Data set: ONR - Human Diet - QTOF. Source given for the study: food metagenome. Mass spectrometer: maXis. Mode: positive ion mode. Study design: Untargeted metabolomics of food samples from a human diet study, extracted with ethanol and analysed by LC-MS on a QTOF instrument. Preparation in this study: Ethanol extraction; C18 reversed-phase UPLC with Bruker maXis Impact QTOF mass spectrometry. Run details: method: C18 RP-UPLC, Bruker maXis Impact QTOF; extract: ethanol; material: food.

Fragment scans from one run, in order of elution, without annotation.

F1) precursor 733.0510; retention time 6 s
115.0367 = 0.217
131.0015 = 0.270
149.0133 = 0.147
367.0134 = 0.052
377.0176 = 0.197
602.0194 = 0.046
622.0303 = 0.508
623.0363 = 0.118
644.0098 = 1.000
645.0199 = 0.134

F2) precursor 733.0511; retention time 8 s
115.0358 = 0.086
131.0020 = 0.288
149.0117 = 0.118
167.0218 = 0.066
377.0169 = 0.110
386.0229 = 0.057
602.0355 = 0.040
622.0355 = 0.375
623.0284 = 0.038
644.0075 = 1.000
645.0172 = 0.148

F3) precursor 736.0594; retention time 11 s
115.0355 = 0.127
131.0018 = 0.164
149.0121 = 0.051
377.0168 = 0.135
622.0306 = 0.395
623.0328 = 0.085
644.0103 = 1.000
645.0137 = 0.217
646.0159 = 0.040

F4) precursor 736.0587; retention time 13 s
122.9251 = 0.074
158.9646 = 0.259
200.9527 = 0.310
216.9238 = 0.306
218.9191 = 0.124
226.9514 = 1.000
242.9267 = 0.477
258.8999 = 0.164
288.9247 = 0.147
336.9253 = 0.193
352.9012 = 0.114
362.9254 = 0.274
365.1052 = 0.105
394.8857 = 0.120
420.8853 = 0.164
430.9147 = 0.263
498.8963 = 0.074
644.0206 = 0.111

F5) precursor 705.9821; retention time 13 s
90.9771 = 0.078
96.9233 = 0.041
158.9647 = 0.310
203.0529 = 0.115
216.9234 = 0.116
226.9517 = 1.000
227.9562 = 0.060
232.8970 = 0.158
234.8941 = 0.052
240.9674 = 0.054
242.9263 = 0.125
352.8980 = 0.044
362.9294 = 0.051
365.1059 = 0.491
366.1082 = 0.064
387.0882 = 0.144
455.0750 = 0.043
477.0578 = 0.079

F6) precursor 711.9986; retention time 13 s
96.9217 = 0.035
185.0428 = 0.037
203.0534 = 0.131
204.0572 = 0.036
216.9241 = 0.032
232.8978 = 0.043
365.1058 = 1.000
366.1096 = 0.633
367.1108 = 0.539
368.1147 = 0.054
403.0634 = 0.047

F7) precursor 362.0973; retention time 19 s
85.0291 = 0.042
127.0390 = 0.050
158.9967 = 0.080
170.9977 = 0.045
177.0067 = 0.032
182.0332 = 0.036
182.9973 = 0.034
185.0420 = 0.282
189.0075 = 0.032
191.0388 = 0.080
200.0447 = 0.052
201.0077 = 0.047
203.0530 = 1.000
204.0576 = 0.037
219.0171 = 0.064
261.0279 = 0.099
279.0387 = 0.043

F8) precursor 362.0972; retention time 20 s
85.0296 = 0.035
127.0389 = 0.063
155.0291 = 0.031
158.9968 = 0.074
170.9961 = 0.060
182.0334 = 0.035
182.9967 = 0.037
185.0418 = 0.246
189.0065 = 0.041
191.0394 = 0.078
200.0444 = 0.065
201.0068 = 0.048
203.0527 = 1.000
204.0562 = 0.031
219.0176 = 0.067
243.0174 = 0.033
261.0279 = 0.107
279.0378 = 0.062

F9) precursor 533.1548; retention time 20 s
127.0383 = 0.157
145.0506 = 0.170
182.0337 = 0.198
191.0392 = 0.896
200.0441 = 1.000
209.0492 = 0.271
219.0178 = 0.205
249.0289 = 0.118
261.0282 = 0.242
272.0652 = 0.320
279.0384 = 0.226
281.0708 = 0.854
321.0506 = 0.139
351.0592 = 0.080
362.0967 = 0.185
381.0725 = 0.137
399.0819 = 0.136
441.0916 = 0.104

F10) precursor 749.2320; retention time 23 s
185.0420 = 0.044
203.0526 = 0.046
227.0531 = 0.062
245.0641 = 0.107
365.1055 = 0.375
366.1087 = 0.048
407.1165 = 1.000
408.1197 = 0.157

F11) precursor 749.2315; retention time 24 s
185.0435 = 0.054
203.0526 = 0.107
227.0538 = 0.081
245.0628 = 0.101
365.1060 = 0.385
366.1063 = 0.057
407.1169 = 1.000
408.1189 = 0.148
409.1244 = 0.033

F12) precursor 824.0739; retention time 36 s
203.0529 = 1.000
204.0565 = 0.072
365.1052 = 0.211
644.0095 = 0.241

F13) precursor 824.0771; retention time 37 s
203.0536 = 1.000
204.0582 = 0.080
365.1038 = 0.187
644.0082 = 0.284
645.0172 = 0.077

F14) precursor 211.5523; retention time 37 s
81.0340 = 0.059
84.9600 = 0.146
97.0294 = 0.060
97.9694 = 0.059
98.9759 = 1.000
110.9760 = 0.992
116.9856 = 0.085
119.0191 = 0.064
124.9922 = 0.119
128.9847 = 0.428
134.9997 = 0.093
146.9967 = 0.132
152.9871 = 0.058
158.9960 = 0.218
165.0053 = 0.090
170.9969 = 0.155
189.0069 = 0.067
201.0094 = 0.113

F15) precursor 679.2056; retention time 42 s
240.0176 = 0.045
365.1084 = 0.106
509.1527 = 0.087
622.0385 = 0.128
679.2059 = 1.000

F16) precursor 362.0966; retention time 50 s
98.9755 = 0.050
127.0376 = 0.051
158.9958 = 0.095
170.9976 = 0.031
182.0352 = 0.033
182.9970 = 0.038
185.0421 = 0.269
203.0529 = 1.000
219.0214 = 0.052
261.0271 = 0.057

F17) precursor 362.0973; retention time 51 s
85.0282 = 0.030
97.0274 = 0.039
155.0284 = 0.042
158.9982 = 0.092
170.0335 = 0.051
170.9967 = 0.069
182.9974 = 0.032
185.0414 = 0.251
191.0377 = 0.055
200.0454 = 0.034
201.0051 = 0.034
203.0524 = 1.000
204.0554 = 0.063
219.0177 = 0.035
237.0274 = 0.031
261.0287 = 0.110
279.0358 = 0.048
321.0511 = 0.040

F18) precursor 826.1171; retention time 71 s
188.0702 = 0.279
189.0742 = 0.057
203.0525 = 0.259
205.0968 = 0.162
206.0960 = 0.040
622.0294 = 1.000
623.0312 = 0.145
644.0132 = 0.129

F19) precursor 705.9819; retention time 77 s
365.1058 = 0.226
582.0181 = 0.047
602.0250 = 0.193
603.0266 = 0.042
644.0085 = 1.000
645.0119 = 0.135
646.0168 = 0.053
685.9990 = 0.047
705.9825 = 0.160

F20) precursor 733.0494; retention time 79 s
115.0360 = 0.072
131.0010 = 0.268
149.0127 = 0.086
365.1122 = 0.048
377.0152 = 0.136
602.0174 = 0.057
622.0279 = 0.539
623.0403 = 0.061
644.0091 = 1.000
645.0138 = 0.121

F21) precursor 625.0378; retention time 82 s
477.9889 = 0.045
540.0059 = 0.119
558.0164 = 0.039
622.0285 = 1.000
623.0314 = 0.174

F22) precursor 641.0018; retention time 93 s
602.0281 = 1.000
617.9752 = 0.276
622.0220 = 0.319

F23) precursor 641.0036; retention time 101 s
288.9264 = 0.226
602.0221 = 1.000

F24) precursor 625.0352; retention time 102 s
477.9896 = 0.047
540.0062 = 0.124
558.0172 = 0.038
622.0287 = 1.000
623.0314 = 0.175

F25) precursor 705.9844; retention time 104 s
602.0211 = 0.114
603.0287 = 0.051
622.0267 = 0.070
644.0122 = 1.000
645.0105 = 0.118
685.9769 = 0.077
705.9823 = 0.416

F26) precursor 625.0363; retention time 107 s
477.9901 = 0.044
540.0063 = 0.115
558.0157 = 0.040
622.0288 = 1.000
623.0319 = 0.173

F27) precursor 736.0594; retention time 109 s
115.0365 = 0.072
131.0011 = 0.123
149.0125 = 0.048
377.0161 = 0.064
602.0173 = 0.037
622.0297 = 0.290
623.0345 = 0.045
644.0109 = 1.000
645.0063 = 0.153
646.0176 = 0.039

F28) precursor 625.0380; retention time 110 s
477.9899 = 0.044
540.0064 = 0.118
558.0170 = 0.036
622.0291 = 1.000
623.0320 = 0.181

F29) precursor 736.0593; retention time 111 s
115.0389 = 0.059
131.0016 = 0.153
149.0107 = 0.091
377.0172 = 0.097
602.0363 = 0.058
622.0259 = 0.306
623.0320 = 0.078
644.0104 = 1.000
645.0084 = 0.131
646.0247 = 0.032

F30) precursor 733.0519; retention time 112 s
115.0359 = 0.122
131.0023 = 0.090
149.0141 = 0.086
377.0196 = 0.243
602.0215 = 0.046
622.0295 = 0.304
644.0106 = 1.000
645.0078 = 0.140

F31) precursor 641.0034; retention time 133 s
602.0214 = 1.000

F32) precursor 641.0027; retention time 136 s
602.0220 = 1.000
622.0308 = 0.234

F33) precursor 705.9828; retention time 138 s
582.0142 = 0.056
602.0308 = 0.225
622.0328 = 0.052
644.0103 = 1.000
645.0111 = 0.137
685.9680 = 0.055
705.9840 = 0.271

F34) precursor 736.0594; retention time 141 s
115.0366 = 0.063
131.0013 = 0.128
149.0121 = 0.057
377.0176 = 0.066
602.0275 = 0.046
622.0286 = 0.217
623.0370 = 0.053
644.0104 = 1.000
645.0159 = 0.160

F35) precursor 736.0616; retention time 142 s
112.9911 = 0.035
115.0378 = 0.125
131.0019 = 0.199
149.0128 = 0.032
377.0162 = 0.089
602.0162 = 0.032
622.0284 = 0.340
623.0281 = 0.030
644.0117 = 1.000
645.0115 = 0.182

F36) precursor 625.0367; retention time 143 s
477.9898 = 0.046
540.0062 = 0.118
558.0160 = 0.037
622.0290 = 1.000
623.0318 = 0.179

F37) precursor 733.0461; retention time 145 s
115.0368 = 0.103
131.0025 = 0.237
149.0142 = 0.072
377.0152 = 0.077
602.0140 = 0.076
622.0273 = 0.320
623.0280 = 0.047
644.0115 = 1.000
645.0095 = 0.097

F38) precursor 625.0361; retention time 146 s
477.9898 = 0.044
540.0060 = 0.113
558.0174 = 0.037
622.0284 = 1.000
623.0319 = 0.170

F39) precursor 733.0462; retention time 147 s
115.0362 = 0.167
131.0010 = 0.137
377.0169 = 0.083
602.0128 = 0.055
622.0316 = 0.299
623.0294 = 0.043
644.0103 = 1.000
645.0122 = 0.073

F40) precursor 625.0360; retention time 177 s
477.9913 = 0.043
540.0066 = 0.118
558.0174 = 0.037
622.0291 = 1.000
623.0319 = 0.184

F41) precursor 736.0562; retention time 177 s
115.0350 = 0.067
131.0015 = 0.224
149.0117 = 0.065
167.0237 = 0.032
365.1077 = 0.031
377.0140 = 0.110
602.0298 = 0.037
622.0312 = 0.344
623.0261 = 0.089
644.0092 = 1.000
645.0170 = 0.192

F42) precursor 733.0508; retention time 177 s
115.0383 = 0.086
131.0026 = 0.204
149.0115 = 0.113
377.0205 = 0.099
602.0227 = 0.050
621.9825 = 0.041
622.0338 = 0.393
623.0355 = 0.093
644.0102 = 1.000
645.0147 = 0.085

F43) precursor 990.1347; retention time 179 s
226.9533 = 0.050
369.1156 = 1.000
370.1221 = 0.132
622.0172 = 0.067
644.0068 = 0.202

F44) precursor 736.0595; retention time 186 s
115.0379 = 0.074
131.0006 = 0.133
149.0123 = 0.052
377.0193 = 0.109
602.0291 = 0.039
622.0321 = 0.396
623.0327 = 0.056
644.0110 = 1.000
645.0172 = 0.227

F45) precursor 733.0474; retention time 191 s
115.0372 = 0.123
131.0014 = 0.331
149.0132 = 0.077
377.0201 = 0.167
397.0366 = 0.051
622.0308 = 0.384
623.0306 = 0.130
644.0087 = 1.000
645.0030 = 0.070

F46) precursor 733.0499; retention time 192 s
115.0368 = 0.157
131.0024 = 0.280
149.0150 = 0.133
167.0222 = 0.069
377.0140 = 0.211
622.0255 = 0.532
623.0311 = 0.077
641.0107 = 0.067
644.0090 = 1.000
645.0133 = 0.159

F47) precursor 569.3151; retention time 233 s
569.3138 = 1.000

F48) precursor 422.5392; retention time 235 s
131.0003 = 1.000
149.0118 = 0.512
167.0209 = 0.230
203.0510 = 0.451
290.9290 = 0.227
365.1056 = 0.486

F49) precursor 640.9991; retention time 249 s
331.0829 = 1.000
332.0847 = 0.123
333.0950 = 0.040
493.1363 = 0.115
494.1359 = 0.054
602.0187 = 0.082
622.0174 = 0.047

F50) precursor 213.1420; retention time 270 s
69.0457 = 0.078
84.9614 = 0.109
92.0499 = 0.079
95.0063 = 0.276
98.9757 = 0.104
100.0207 = 0.073
111.0376 = 0.699
112.0393 = 0.073
113.0153 = 0.330
127.0333 = 0.197
129.0476 = 1.000
131.0283 = 0.181
145.0428 = 0.327
177.0829 = 0.079
179.0980 = 0.102
194.0256 = 0.128
195.1297 = 0.277
213.1400 = 0.193

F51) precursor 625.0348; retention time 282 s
477.9897 = 0.042
540.0057 = 0.108
558.0167 = 0.038
622.0290 = 1.000
623.0317 = 0.167

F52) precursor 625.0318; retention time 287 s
477.9885 = 0.048
540.0065 = 0.124
558.0170 = 0.042
622.0289 = 1.000
623.0319 = 0.178

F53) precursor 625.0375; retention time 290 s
477.9889 = 0.045
540.0062 = 0.121
558.0174 = 0.039
622.0289 = 1.000
623.0314 = 0.169

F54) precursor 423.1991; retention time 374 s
130.9994 = 0.052
162.9169 = 0.026
332.9500 = 0.024
423.2002 = 1.000

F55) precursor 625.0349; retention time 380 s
477.9895 = 0.039
540.0057 = 0.118
558.0174 = 0.038
622.0286 = 1.000
623.0316 = 0.171

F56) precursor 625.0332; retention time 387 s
477.9893 = 0.045
540.0062 = 0.126
558.0164 = 0.036
622.0290 = 1.000
623.0316 = 0.163

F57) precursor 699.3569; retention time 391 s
537.3028 = 0.176
599.4969 = 0.065
641.2609 = 0.042
644.0103 = 0.097
699.3536 = 1.000

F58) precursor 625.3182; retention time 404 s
393.9705 = 0.034
475.9937 = 0.037
477.9888 = 0.050
540.0060 = 0.135
558.0172 = 0.043
622.0290 = 1.000
623.0327 = 0.282

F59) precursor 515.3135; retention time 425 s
86.0975 = 0.050
104.1076 = 0.316
146.9817 = 0.203
184.0750 = 0.100
313.2746 = 0.224
314.2788 = 0.043
415.2249 = 0.061
459.2483 = 1.000
460.2502 = 0.157
513.3042 = 0.074

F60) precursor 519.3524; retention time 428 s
86.0966 = 0.044
95.0873 = 0.046
104.1077 = 0.047
109.1007 = 0.056
121.1018 = 0.049
123.1176 = 0.033
125.0002 = 0.042
135.1167 = 0.030
146.9808 = 0.044
163.1471 = 0.034
184.0734 = 1.000
185.0772 = 0.056
245.2269 = 0.121
263.2381 = 0.160
265.2513 = 0.052
337.2744 = 0.152
339.2871 = 0.053
459.2464 = 0.120

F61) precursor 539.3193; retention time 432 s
104.1073 = 0.437
146.9807 = 0.198
339.2896 = 0.185
483.2432 = 0.037
485.2656 = 1.000
504.3404 = 0.042
512.3025 = 0.030
539.3192 = 0.436

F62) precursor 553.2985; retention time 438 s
185.0715 = 0.029
377.2685 = 0.152
378.2672 = 0.037
419.2775 = 0.037
517.2805 = 0.032
550.6217 = 0.057
551.3467 = 0.032
551.6295 = 0.031
553.2993 = 1.000

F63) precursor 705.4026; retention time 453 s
543.3545 = 0.072
644.0048 = 0.036
702.3759 = 0.015
705.4036 = 1.000

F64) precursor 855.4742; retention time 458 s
137.1360 = 0.061
184.0736 = 0.109
283.0188 = 0.713
284.0229 = 0.063
337.2749 = 0.133
413.2239 = 0.055
531.3960 = 0.049
575.5042 = 0.102
576.4992 = 0.060
577.5242 = 0.049
683.3641 = 0.083
852.5415 = 0.049
855.4757 = 1.000

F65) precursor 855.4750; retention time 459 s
226.9517 = 0.040
269.1753 = 0.049
283.0180 = 0.308
284.0202 = 0.033
337.2715 = 0.082
338.2767 = 0.036
341.2053 = 0.037
413.2133 = 0.048
531.4000 = 0.103
532.4134 = 0.061
541.3353 = 0.086
546.3499 = 0.067
575.2346 = 0.031
575.5088 = 0.055
675.4464 = 0.036
683.3522 = 0.047
693.4451 = 0.033
855.4712 = 1.000

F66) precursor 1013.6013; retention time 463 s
683.3632 = 0.033
1010.5821 = 0.042
1011.5563 = 0.027
1011.6019 = 0.044
1013.6056 = 1.000

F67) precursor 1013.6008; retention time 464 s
1009.5599 = 0.029
1010.5789 = 0.031
1011.5813 = 0.040
1013.6018 = 1.000

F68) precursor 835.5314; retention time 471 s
95.0872 = 0.085
184.0732 = 1.000
185.0775 = 0.074
239.2435 = 0.063
314.2809 = 0.045
575.5054 = 0.740
576.5063 = 0.313
577.5144 = 0.276
578.5157 = 0.074
797.5493 = 0.047
832.5647 = 0.054

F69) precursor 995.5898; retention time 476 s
229.1424 = 0.068
337.2760 = 0.054
689.6572 = 0.048
992.5647 = 0.081
993.5823 = 0.078
995.5876 = 1.000

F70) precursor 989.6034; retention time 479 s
226.9514 = 0.046
337.2719 = 0.141
531.4037 = 0.105
989.5993 = 1.000

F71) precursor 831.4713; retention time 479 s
184.0724 = 0.333
185.0729 = 0.034
239.2359 = 0.043
313.2762 = 0.122
507.4073 = 0.085
508.3981 = 0.033
575.2358 = 0.051
575.5061 = 0.267
576.5115 = 0.065
831.4702 = 1.000

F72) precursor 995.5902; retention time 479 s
337.2790 = 0.053
699.3632 = 0.078
991.6110 = 0.125
992.6177 = 0.136
993.5601 = 0.123
995.5886 = 1.000

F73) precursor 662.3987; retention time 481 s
136.0634 = 0.037
184.0727 = 0.030
311.2961 = 0.026
336.1818 = 0.030
549.3081 = 0.033
662.3994 = 1.000

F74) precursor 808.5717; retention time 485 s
120.9674 = 0.036
146.9818 = 0.093
184.0733 = 1.000
185.0755 = 0.101
226.9542 = 0.037
337.2735 = 0.039
625.5229 = 0.044
627.5449 = 0.037
749.5155 = 0.051
790.5620 = 0.037
808.5762 = 0.162
